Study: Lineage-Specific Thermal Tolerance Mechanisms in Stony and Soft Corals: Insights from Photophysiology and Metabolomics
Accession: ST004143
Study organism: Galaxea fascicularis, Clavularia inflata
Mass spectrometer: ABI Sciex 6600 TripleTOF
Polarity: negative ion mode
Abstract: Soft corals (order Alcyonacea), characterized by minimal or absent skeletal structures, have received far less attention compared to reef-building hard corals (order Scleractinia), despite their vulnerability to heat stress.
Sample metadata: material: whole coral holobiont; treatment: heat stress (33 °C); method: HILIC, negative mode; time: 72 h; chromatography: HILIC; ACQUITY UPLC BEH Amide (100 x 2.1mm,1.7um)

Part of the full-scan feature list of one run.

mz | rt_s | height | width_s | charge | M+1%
787.426 | 358 | 5.0e3 | 4 | - | -
1023.897 | 358 | 4.9e3 | 4 | - | -
238.029 | 358 | 3.5e3 | 4 | - | -
681.956 | 358 | 4.2e4 | 9 | 1 | 23
606.966 | 358 | 4.1e4 | 9 | - | -
816.436 | 358 | 1.8e4 | 7 | - | -
734.438 | 358 | 1.5e4 | 8 | - | -
347.017 | 358 | 1.5e4 | 9 | - | -
1045.409 | 358 | 1.0e4 | 7 | 2 | 81
880.907 | 358 | 9.5e3 | 7 | - | -
1015.883 | 358 | 8.9e3 | 8 | - | -
672.003 | 358 | 8.5e3 | 7 | - | -
929.919 | 358 | 8.5e3 | 7 | - | -
429.020 | 358 | 8.0e3 | 9 | - | -
1093.922 | 358 | 7.4e3 | 4 | - | -
754.008 | 358 | 6.6e3 | 6 | - | -
648.970 | 358 | 3.9e3 | 4 | - | -
565.963 | 359 | 2.3e4 | 9 | - | -
545.969 | 359 | 1.5e4 | 6 | - | -
917.936 | 359 | 1.5e4 | 7 | - | -
1167.908 | 359 | 1.3e4 | 6 | 2 | 71
566.039 | 359 | 1.2e4 | 7 | - | -
958.925 | 359 | 1.1e4 | 5 | - | -
640.953 | 359 | 9.2e3 | 9 | - | -
1004.409 | 359 | 8.5e3 | 7 | 2 | 90
783.453 | 359 | 7.8e3 | 7 | - | -
946.948 | 359 | 7.3e3 | 4 | - | -
836.440 | 359 | 5.4e3 | 4 | - | -
504.969 | 359 | 5.2e3 | 7 | - | -
538.009 | 359 | 5.1e3 | 3 | - | -
566.464 | 359 | 4.3e3 | 4 | - | -
823.958 | 359 | 3.9e4 | 6 | - | -
700.952 | 359 | 3.5e4 | 9 | - | -
1044.906 | 359 | 1.8e4 | 7 | - | -
1074.428 | 359 | 1.8e4 | 5 | 2 | 77
876.941 | 359 | 1.8e4 | 7 | - | -
962.906 | 359 | 1.7e4 | 6 | - | -
992.420 | 359 | 1.5e4 | 4 | 2 | 86
751.975 | 359 | 1.3e4 | 5 | - | -
648.042 | 359 | 1.3e4 | 5 | - | -
648.469 | 359 | 1.3e4 | 7 | - | -
910.424 | 359 | 1.1e4 | 7 | 2 | 95
587.469 | 359 | 1.0e4 | 6 | - | -
970.924 | 359 | 9.7e3 | 6 | - | -
742.457 | 359 | 9.4e3 | 6 | - | -
824.456 | 359 | 8.4e3 | 7 | - | -
905.997 | 359 | 7.1e3 | 4 | - | -
1052.914 | 359 | 6.3e3 | 4 | - | -
836.009 | 359 | 5.7e3 | 6 | - | -
701.016 | 359 | 5.1e3 | 5 | - | -
492.001 | 359 | 4.7e3 | 10 | - | -
327.998 | 359 | 4.6e3 | 12 | - | -
1005.397 | 359 | 3.1e3 | 6 | - | -
943.996 | 360 | 3.8e4 | 5 | 1 | 22
729.969 | 360 | 3.6e4 | 7 | 1 | 16
942.992 | 360 | 3.5e4 | 7 | - | -
722.455 | 360 | 3.4e4 | 7 | 2 | 47
1155.927 | 360 | 3.1e4 | 4 | 1 | 40
1102.946 | 360 | 2.5e4 | 4 | - | -
857.442 | 360 | 2.5e4 | 7 | 2 | 54
1033.425 | 360 | 2.4e4 | 4 | 2 | 139
770.974 | 360 | 2.3e4 | 7 | - | -
876.933 | 360 | 2.0e4 | 7 | - | -
1003.905 | 360 | 2.0e4 | 7 | 1 | 39
1126.903 | 360 | 1.8e4 | 6 | 2 | 69
1021.447 | 360 | 1.8e4 | 4 | - | -
673.022 | 360 | 1.7e4 | 9 | - | -
730.470 | 360 | 1.3e4 | 5 | 2 | 45
698.494 | 360 | 1.2e4 | 4 | - | -
1156.425 | 360 | 1.2e4 | 4 | 2 | 106
869.421 | 360 | 1.1e4 | 8 | - | -
997.476 | 360 | 1.1e4 | 4 | - | -
1086.409 | 360 | 1.0e4 | 6 | - | -
905.956 | 360 | 1.0e4 | 3 | - | -
1021.934 | 360 | 9.9e3 | 4 | - | -
730.041 | 360 | 9.8e3 | 5 | - | -
1179.888 | 360 | 9.4e3 | 6 | - | -
1057.884 | 360 | 9.1e3 | 9 | - | -
900.914 | 360 | 6.8e3 | 6 | - | -
676.983 | 360 | 6.5e3 | 6 | - | -
222.316 | 360 | 6.4e3 | 7 | - | -
865.452 | 360 | 6.4e3 | 5 | - | -
599.452 | 360 | 6.0e3 | 9 | - | -
455.010 | 360 | 5.4e3 | 6 | - | -
812.046 | 360 | 4.4e3 | 3 | - | -
710.474 | 361 | 4.4e4 | 5 | - | -
955.983 | 361 | 4.0e4 | 4 | 1 | 21
991.926 | 361 | 3.9e4 | 7 | - | -
782.954 | 361 | 3.0e4 | 7 | - | -
968.462 | 361 | 2.8e4 | 4 | 2 | 59
1130.958 | 361 | 2.8e4 | 6 | 1 | 108
927.469 | 361 | 2.4e4 | 4 | - | -
1126.910 | 361 | 2.1e4 | 4 | 1 | 40
1085.902 | 361 | 1.8e4 | 6 | 1 | 37
862.501 | 361 | 1.6e4 | 4 | 2 | 120
821.500 | 361 | 1.4e4 | 4 | - | -
1050.462 | 361 | 1.3e4 | 4 | 2 | 92
1103.447 | 361 | 1.1e4 | 5 | - | -
985.501 | 361 | 1.0e4 | 4 | - | -
1038.485 | 361 | 9.8e3 | 4 | - | -
